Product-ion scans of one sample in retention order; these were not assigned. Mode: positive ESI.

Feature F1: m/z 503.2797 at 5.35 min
  503.284   999
  457.272   145
  173.085   105
  440.986   80
  216.147   78
  150.933   63
  409.272   60
  355.242   58
  295.225   55
  298.881   53
  357.204   53
  203.817   50
  236.115   50
  153.006   48
  435.154   48
  453.770   48
  463.027   45
  399.134   43
  462.047   43
  463.159   43
  483.251   43

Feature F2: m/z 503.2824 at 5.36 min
  503.282   999
  457.273   188
  460.993   67
  285.121   59
  294.908   57
  329.373   54
  168.083   52
  419.409   52
  274.936   48
  315.009   48
  305.023   46
  422.919   46
  343.177   44
  399.239   44
  384.171   38
  253.215   32
  457.974   32

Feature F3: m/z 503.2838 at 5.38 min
  503.284   999
  457.276   196
  276.169   138
  319.896   138
  151.112   114
  459.268   96
  470.444   93
  147.121   90
  242.989   83
  499.693   79
  399.237   69
  501.309   69
  150.980   65
  291.041   65
  493.835   65
  443.395   62
  475.030   62
  458.273   59

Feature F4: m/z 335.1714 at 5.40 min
  311.386   999
  128.061   841
  227.200   841
  315.175   841
  129.068   815
  159.010   762
  228.211   710
  333.252   631
  333.286   578
  308.859   526

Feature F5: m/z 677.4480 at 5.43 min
  677.444   999
  117.092   197
  218.934   166
  619.069   145
  674.485   135
  233.172   131
  455.112   128
  320.036   118
  476.896   114
  550.959   114
  657.494   107
  191.066   97
  458.153   97
  408.007   83
  579.072   83
  610.670   83
  271.024   73
  675.044   73
  673.487   69
  441.058   66
  638.977   66
  651.979   66
  674.974   66
  590.009   62
  405.162   59
  475.145   55

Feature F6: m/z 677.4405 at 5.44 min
  677.446   999
  674.519   208
  175.135   124
  642.300   94
  432.137   77
  517.615   72
  83.049   63
  675.542   63
  206.927   61
  567.495   61
  458.347   59
  595.068   59
  274.112   56
  366.972   56
  644.214   56
  320.200   54
  504.182   49
  658.152   49
  673.461   49
  386.024   47
  634.971   47
  317.194   44
  637.920   44
  217.074   42
  580.986   42
  635.031   42
  658.493   42
  675.426   37

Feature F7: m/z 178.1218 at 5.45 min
  178.125   999
  119.048   214
  147.987   101
  136.932   88

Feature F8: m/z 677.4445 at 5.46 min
  677.444   999
  508.510   100
  295.013   96
  425.810   93
  127.112   87
  674.496   84
  136.911   80
  390.052   67
  486.763   67
  237.115   64
  637.108   64
  609.148   51

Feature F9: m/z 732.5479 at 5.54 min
  732.538   999
  117.093   801
  505.476   494
  233.181   238
  210.012   209
  115.965   186
  267.112   163
  218.020   157
  109.099   151
  495.053   145
  515.771   139
  708.963   139
  591.539   134
  592.541   134
  460.989   122
  580.999   122
  228.990   116
  446.163   116
  543.407   110
  730.519   110
  231.167   99
  118.089   93

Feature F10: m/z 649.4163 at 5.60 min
  649.416   999
  606.526   121
  314.280   89
  603.418   84
  351.193   75
  183.034   65
  562.979   65
  137.008   63
  646.867   63
  511.363   58
  338.089   56
  552.354   56
  561.362   47
  609.966   47
  384.993   44
  550.117   44
  509.770   42
  611.855   42
  646.416   42
  604.419   37
  614.485   37

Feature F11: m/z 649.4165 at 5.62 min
  649.410   999
  603.414   123
  424.727   90
  331.163   84
  139.075   78
  542.014   78
  609.001   76
  299.006   73
  608.018   73
  407.283   70
  604.412   70
  242.874   64
  170.959   56
  546.372   56
  605.335   56
  211.139   53
  281.039   53
  282.920   50
  647.061   50
  550.908   45
  625.059   45

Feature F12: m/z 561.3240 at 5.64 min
  561.330   999
  471.059   106
  159.989   88
  516.257   88
  542.401   82
  457.272   73
  467.144   73
  313.132   70
  156.974   67
  299.150   67
  443.296   67
  454.047   54

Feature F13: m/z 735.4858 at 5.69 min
  117.095   999
  142.947   970
  353.904   970
  674.992   823
  116.921   793
  491.165   705
  715.190   705
  634.976   647
  157.125   617
  259.028   617
  591.519   588
  731.482   588
  83.023   558
  638.293   558
  497.789   470

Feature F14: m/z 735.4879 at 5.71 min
  735.487   999
  591.551   103
  175.133   89
  613.171   89
  294.689   81
  718.663   81
  732.544   78
  732.120   75
  733.468   75
  293.019   70
  435.199   67
  733.529   67
  117.090   64
  233.180   64
  368.011   56
  385.216   56
  389.246   53
  732.227   53
  231.143   50
  317.203   50
  331.691   50
  467.118   50
  543.367   50
  694.034   50
  562.439   47
  172.078   45

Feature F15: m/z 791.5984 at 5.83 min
  117.090   999
  175.134   862
  586.657   313
  132.993   284
  331.983   274
  450.203   274
  787.980   255
  176.137   235
  323.023   235
  683.051   235
  790.075   235
  88.053   206
  591.088   196
  541.399   186
  774.568   186
  233.178   176
  713.956   176
  219.046   167
  407.303   167
  733.038   167

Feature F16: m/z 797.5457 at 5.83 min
  795.543   999

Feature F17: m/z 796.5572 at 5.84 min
  796.551   999
  412.214   67
  646.438   56
  640.299   55
  289.095   53
  505.336   51
  424.837   48
  794.870   48
  131.003   42
  611.615   42
  325.030   40
  511.814   40
  187.109   38
  231.129   38
  391.269   37
  396.217   37
  410.208   35
  794.370   35
  336.193   30
  415.188   30
  793.500   30
  325.114   29
  723.255   29
  757.065   29
  522.034   27
  790.181   27

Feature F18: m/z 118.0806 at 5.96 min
  104.941   999

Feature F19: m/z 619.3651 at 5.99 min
  540.008   999
  477.994   447
  247.931   416
  393.976   317
  289.942   309
  619.366   301
  455.994   283
  287.949   282
  475.999   270
  413.977   263
  267.944   232
  285.956   228
  351.961   213
  274.932   210
  246.922   200
  309.951   198
  227.928   197
  228.912   193
  243.941   189
  212.920   166
  248.916   160
  558.021   147
  125.992   136
  245.940   126
  269.937   125
  331.955   123
  254.929   116
  349.969   113

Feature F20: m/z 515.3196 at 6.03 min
  515.320   999
  433.000   119
  469.305   109
  414.961   103
  313.202   96
  236.143   93
  251.084   89
  208.888   86
  180.112   83
  229.111   76
  374.049   73
  401.072   69
  194.995   66
  222.877   66
  469.336   66
  474.738   66
  203.947   60
  509.111   60
  404.233   56
  474.527   53
  475.523   53

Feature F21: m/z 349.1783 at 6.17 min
  349.176   999
  283.917   80
  289.148   77
  166.985   67
  291.155   60

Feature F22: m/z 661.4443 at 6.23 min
  661.452   999
  227.201   265
  402.232   100
  659.937   94
  169.102   87
  658.935   87
  659.476   87
  658.498   81
  445.940   76
  137.094   73
  255.236   71
  374.211   68
  659.411   68
  351.153   63
  432.998   63
  142.165   60
  321.208   58
  496.270   52
  596.939   52
  659.334   52
  533.067   50

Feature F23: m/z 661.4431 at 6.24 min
  661.452   999
  619.405   200
  228.203   135
  191.010   132
  658.471   126
  659.480   117
  246.146   86
  227.202   83
  643.363   83
  146.095   80
  357.296   74
  301.055   71
  431.250   71
  407.195   61
  619.073   58

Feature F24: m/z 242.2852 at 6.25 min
  242.287   999
  85.104   170
  223.151   61
  99.120   48

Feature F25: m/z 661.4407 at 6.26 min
  661.448   999
  227.203   430
  659.351   112
  530.193   100
  658.441   97
  259.093   94
  258.834   91
  620.418   85
  381.263   77
  417.185   77
  643.386   74
  596.958   71
  619.387   71
  284.082   68
  502.727   62
  623.061   56
  287.008   53
  605.610   53
  659.434   53
  384.969   50
  565.354   50
  626.030   50
  657.752   50
  157.124   47
  621.391   47

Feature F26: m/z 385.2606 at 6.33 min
  213.042   999
  219.035   999
  345.058   710
  195.023   657
  220.947   657
  349.021   657
  321.880   605
  97.995   552
  341.204   552
  175.099   500
  278.897   473
  383.159   473

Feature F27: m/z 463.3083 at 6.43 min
  463.301   999
  461.280   116
  402.310   87
  461.174   84
  123.119   75
  415.354   75
  445.267   67

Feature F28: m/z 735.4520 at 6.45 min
  735.457   999
  689.440   126
  298.178   64
  592.521   64
  168.081   62
  176.033   58
  205.087   51
  470.861   51
  227.131   48
  184.078   46
  133.067   44
  332.825   42
  153.134   35
  154.098   35
  519.248   34
  439.311   32
  731.512   32
  714.941   30
  690.913   28

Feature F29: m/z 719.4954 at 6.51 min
  719.495   999
  380.834   87
  716.130   84
  700.526   77
  293.138   63
  101.070   61
  273.229   59
  478.389   59
  271.150   56
  367.268   56
  81.070   51
  184.077   51
  717.386   49
  569.026   47
  639.924   47
  662.895   44
  350.023   42
  550.966   42
  677.446   42
  679.212   42

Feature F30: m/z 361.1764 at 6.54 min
  361.177   999
  83.080   77
  251.243   77
  282.181   67
  111.081   57
  147.117   57
  177.118   49
  301.923   49
  359.162   49
  164.934   39
  297.269   39
  158.960   33
  341.244   33

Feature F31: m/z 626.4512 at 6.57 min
  623.031   999
  624.033   517
  541.012   225
  212.921   103
  352.952   92
  289.953   89
  459.981   87
  157.117   82
  349.963   71
  478.986   68
  82.947   66
  165.963   57
  171.008   55
  229.924   52
  274.934   52
  416.974   52
  477.999   52
  559.026   52
  354.966   49
  396.984   49
  561.998   49
  160.963   47
  394.968   44
  558.037   44
  325.195   43
  539.991   43
  270.003   41
  456.811   41

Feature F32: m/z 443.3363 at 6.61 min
  443.336   999
  257.218   99
  418.808   96
  404.974   93
  191.181   87
  378.291   78
  441.004   75
  399.252   72
  427.190   69
  351.084   66
  237.180   63
  441.239   60
  407.256   54
  85.030   51

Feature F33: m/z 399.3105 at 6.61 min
  399.308   999
  359.191   124
  381.096   99
  378.363   83
  103.040   73
  397.178   57

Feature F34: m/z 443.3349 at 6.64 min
  443.336   999
  117.073   74
  315.180   61
  87.047   59
  441.340   59
  399.212   57
  366.976   55
  165.111   44
  233.173   42
  348.992   42
  414.198   42
  323.221   38
  361.850   38
  362.844   38

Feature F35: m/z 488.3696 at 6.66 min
  488.368   999
  275.156   383
  305.079   276
  371.913   184
  248.878   156
  283.163   156
  363.170   142
  249.070   128

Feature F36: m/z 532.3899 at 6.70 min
  532.386   999
  83.050   135
  514.383   130
  213.113   121
  418.984   121
  120.080   116
  526.383   107
  475.316   102
  152.946   98
  178.954   93
  492.683   93

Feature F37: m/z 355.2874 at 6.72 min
  331.304   999
  313.289   581
  332.296   571
  127.098   469
  122.071   336
  296.333   336
  332.123   336
  97.101   306
  147.084   306
  85.048   296
  147.126   296
  331.222   296
  87.042   265
  104.063   265
  183.146   255
  349.319   245
  93.033   224
  117.077   224
  331.258   204
  295.285   194
  332.765   194
  353.285   184
  228.124   163
  313.258   163

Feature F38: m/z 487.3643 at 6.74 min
  487.365   999
  408.982   42
  132.107   29
  338.344   29
  80.951   28
  485.663   25
  387.040   23
  195.005   22
  249.030   22
  244.868   21
  485.822   21

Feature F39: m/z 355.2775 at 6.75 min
  355.282   999
  331.309   117
  313.286   78
  332.308   69
  95.016   48
  315.294   38
  221.233   35
  353.251   33
  85.049   30
  111.079   29
  349.305   29
  75.025   28
  123.119   27
  131.093   26
  147.080   26
  313.214   25
  99.118   24
  287.947   24
  99.063   23
  209.230   23
  314.291   23
  121.100   22
  212.202   22
  107.054   21
  129.069   21
  293.203   17
  333.303   15
  350.874   15

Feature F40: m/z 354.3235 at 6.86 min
  201.169   999
  313.292   928
  331.301   928
  333.170   820
  332.305   732
  314.301   624
  113.083   589
  272.945   589
  205.157   464
  226.099   428
  149.100   410
  337.232   410
  129.072   392
  131.088   375
  133.101   375
  296.278   375
  349.309   357
  113.028   321

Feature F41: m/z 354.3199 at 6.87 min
  331.301   999
  354.318   627
  349.326   500
  118.073   441
  85.048   430
  111.063   395
  133.092   383
  95.016   360
  293.212   360
  132.096   314
  330.843   314
  171.120   302
  338.226   279
  75.027   267
  113.078   244
  256.880   232
  114.075   209
  226.949   209
  149.095   186

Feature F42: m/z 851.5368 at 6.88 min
  851.538   999
  805.537   143
  385.213   131
  500.364   118
  411.342   115
  705.415   97
  185.098   88
  210.044   85
  788.089   85
  99.080   73
  528.235   73
  418.788   70
  107.966   64
  245.121   61
  340.861   61
  665.280   61
  847.557   58
  295.169   55
  371.755   55
  299.264   49
  306.180   49
  846.587   49

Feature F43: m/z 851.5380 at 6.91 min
  851.531   999
  847.587   116
  807.540   104
  240.971   99
  748.471   89
  848.558   87
  95.084   77
  424.064   77
  806.506   74
  329.817   72
  574.070   72
  203.128   67
  434.208   67
  693.010   64
  225.105   59
  705.437   59
  835.699   57
  658.855   54
  516.139   52
  522.010   52
  814.884   52
  839.185   52
  482.340   49
  682.426   49
  837.526   49
  338.674   47
  341.191   47
  782.555   47

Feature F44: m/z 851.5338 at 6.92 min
  851.533   999
  805.518   122
  848.599   99
  297.252   93
  848.032   61
  808.127   59
  701.462   55
  748.496   55
  184.063   53
  87.047   51
  682.534   51
  216.871   46
  495.481   46
  643.370   46
  847.588   46
  116.999   44
  799.441   44
  133.082   42
  203.023   42
  309.203   36
  745.529   36
  694.650   34
  818.782   34
  225.044   32
  698.721   32
  809.534   32
  820.351   32
  834.820   32

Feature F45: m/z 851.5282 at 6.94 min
  851.535   999
  233.876   88
  848.581   80
  226.123   78
  756.783   72
  177.117   70
  575.188   62
  848.488   62
  247.116   60
  806.533   54
  806.600   52
  185.126   50
  747.474   50
  302.671   48
  716.927   48
  347.279   46
  671.083   46
  128.959   44
  308.978   42
  805.551   42
  847.597   40
  815.001   38
  847.549   38
  842.152   36
  512.344   34
  533.344   34
  760.527   32

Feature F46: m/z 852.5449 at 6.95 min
  852.536   999
  805.518   542
  247.178   255
  616.039   215
  480.037   189
  849.538   170
  438.996   163
  807.298   163
  851.042   163
  87.045   157
  701.373   157
  453.246   144
  747.491   144
  696.398   137
  388.740   131
  519.203   131
  818.510   131
  849.423   131
  776.759   124
  432.998   118
  497.924   118
  681.544   118
  749.495   104
  807.534   104

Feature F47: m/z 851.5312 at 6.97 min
  851.536   999
  87.045   219
  211.183   116
  299.272   116
  559.068   105
  519.225   97
  466.462   94
  575.358   91
  848.661   85
  805.530   79
  175.139   77
  295.186   77
  719.491   77
  800.957   74
  392.245   71
  764.026   68
  806.523   68
  520.676   65
  163.070   60
  442.133   60
  670.084   60
  759.540   60
  491.321   57
  747.482   57
  748.484   57
  676.648   51
  848.593   51
  384.770   48

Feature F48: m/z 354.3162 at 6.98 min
  331.301   999
  354.319   314
  313.297   279
  131.091   177
  332.294   144
  99.060   138
  129.107   118
  349.310   111
  147.084   108
  97.016   105
  145.052   95
  295.277   95
  105.041   92
  195.124   88
  257.131   85
  303.256   85
  77.006   79
  119.084   79
  243.221   79
  75.026   72
  99.115   72
  143.074   72
  289.285   69
  221.148   65
  308.184   65
  295.100   59
  314.289   59
  166.094   52

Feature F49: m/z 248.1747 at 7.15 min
  124.088   999
  148.083   121
  220.142   76
  91.056   67
  206.141   67
  189.113   40

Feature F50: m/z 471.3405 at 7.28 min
  428.491   999
  338.231   578
  353.233   561
  469.462   456
  153.018   438
  468.291   438
  307.099   351
  288.036   333

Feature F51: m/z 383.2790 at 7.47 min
  383.282   999
  239.145   92
  198.125   75
  162.902   65
  133.065   63
  90.948   60
  365.309   60
  85.946   51
  214.165   51
  225.106   46
  381.137   46
  203.875   44
  381.233   44

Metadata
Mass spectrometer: maXis
Study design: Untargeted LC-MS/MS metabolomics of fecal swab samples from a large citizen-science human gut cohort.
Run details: run type: blank
Data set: AmericanGut3K dataset
MassIVE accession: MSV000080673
